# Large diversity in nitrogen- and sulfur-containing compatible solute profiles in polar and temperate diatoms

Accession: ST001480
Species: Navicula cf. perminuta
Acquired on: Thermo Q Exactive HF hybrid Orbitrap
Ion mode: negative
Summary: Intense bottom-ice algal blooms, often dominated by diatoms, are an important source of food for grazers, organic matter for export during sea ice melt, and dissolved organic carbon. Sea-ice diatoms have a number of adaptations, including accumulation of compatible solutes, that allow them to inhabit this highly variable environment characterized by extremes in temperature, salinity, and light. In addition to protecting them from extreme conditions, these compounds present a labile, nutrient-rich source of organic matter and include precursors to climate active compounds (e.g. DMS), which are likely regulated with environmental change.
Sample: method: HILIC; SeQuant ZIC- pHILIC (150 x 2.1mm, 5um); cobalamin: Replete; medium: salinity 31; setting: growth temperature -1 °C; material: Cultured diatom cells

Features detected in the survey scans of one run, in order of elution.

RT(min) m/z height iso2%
18.31 60.974 1.4e5 -
18.31 165.077 1.1e5 -
18.35 238.948 1.4e5 -
18.35 112.998 1.4e5 -
18.37 111.055 4.7e5 -
18.37 110.035 4.1e5 -
18.37 90.009 3.4e5 -
18.37 160.051 2.8e5 -
18.37 93.008 2.8e5 -
18.37 108.056 1.9e5 -
18.37 123.019 1.4e5 -
18.37 108.039 7.3e4 -
18.38 114.935 1.1e5 -
18.40 122.035 6.2e5 -
18.40 121.040 3.4e5 -
18.40 69.008 2.2e5 -
18.40 137.035 2.1e5 -
18.40 134.071 1.7e5 -
18.40 127.050 1.5e5 -
18.40 191.093 1.2e5 -
18.42 125.035 3.2e5 -
18.42 112.039 1.6e5 -
18.42 188.057 1.3e5 -
18.43 148.952 1.1e5 -
18.43 190.974 9.8e4 -
18.45 60.957 2.6e5 -
18.46 121.028 1.7e5 -
18.48 60.979 3.0e5 -
18.48 249.970 1.5e5 -
18.48 134.981 1.2e5 -
18.48 188.954 1.0e5 -
18.49 61.027 3.3e5 -
18.49 60.974 1.3e5 -
18.49 110.024 9.1e4 -
18.49 123.019 8.7e4 -
18.51 60.967 6.8e5 -
18.51 61.017 6.1e5 -
18.51 146.071 2.0e5 -
18.51 228.070 1.4e5 -
18.51 96.968 1.3e5 -
18.53 134.071 1.1e5 -
18.53 91.021 1.1e5 -
18.56 143.107 1.3e5 -
18.56 176.932 9.9e4 -
18.57 72.992 1.3e5 -
18.59 71.013 2.1e5 -
18.59 89.023 9.5e4 -
18.60 61.017 6.6e5 -
18.62 61.115 5.1e5 -
18.62 135.055 1.6e5 -
18.63 283.637 1.4e5 -
18.63 88.003 1.3e5 -
18.65 118.040 5.9e5 -
18.65 162.066 3.8e5 -
18.65 187.062 2.4e5 -
18.65 216.089 2.0e5 -
18.65 146.035 1.9e5 -
18.65 173.083 1.9e5 -
18.65 172.062 1.7e5 -
18.65 152.046 1.5e5 -
18.65 94.029 1.5e5 -
18.65 164.046 1.4e5 -
18.65 201.078 1.3e5 -
18.65 108.056 1.2e5 -
18.65 161.082 1.2e5 -
18.65 135.030 1.2e5 -
18.65 157.011 1.1e5 -
18.67 133.051 4.0e5 -
18.68 213.074 2.0e5 -
18.70 65.997 2.9e5 -
18.70 116.024 2.0e5 -
18.70 190.073 1.7e5 -
18.70 137.035 1.6e5 -
18.70 173.046 1.2e5 -
18.71 131.035 5.3e5 -
18.71 90.009 3.2e5 -
18.71 119.024 1.9e5 -
18.71 166.061 1.7e5 -
18.71 191.057 1.2e5 -
18.73 227.429 1.8e5 -
18.73 114.935 1.3e5 -
18.74 249.970 1.3e5 -
18.76 213.083 2.4e5 -
18.77 60.947 3.7e5 -
18.77 253.077 2.3e5 -
18.80 115.039 1.6e5 -
18.80 95.979 1.2e5 -
18.82 117.018 1.8e5 -
18.82 72.992 1.4e5 -
18.82 98.955 1.3e5 -
18.83 156.077 1.9e5 -
18.83 178.059 1.7e5 -
18.85 235.079 7.7e4 -
18.88 112.984 8.8e4 -
18.89 227.434 2.0e5 -
18.89 174.101 1.1e5 -
18.89 89.023 1.1e5 -
18.91 66.009 4.5e5 -
18.91 195.086 3.5e5 -
18.91 171.011 1.5e5 -
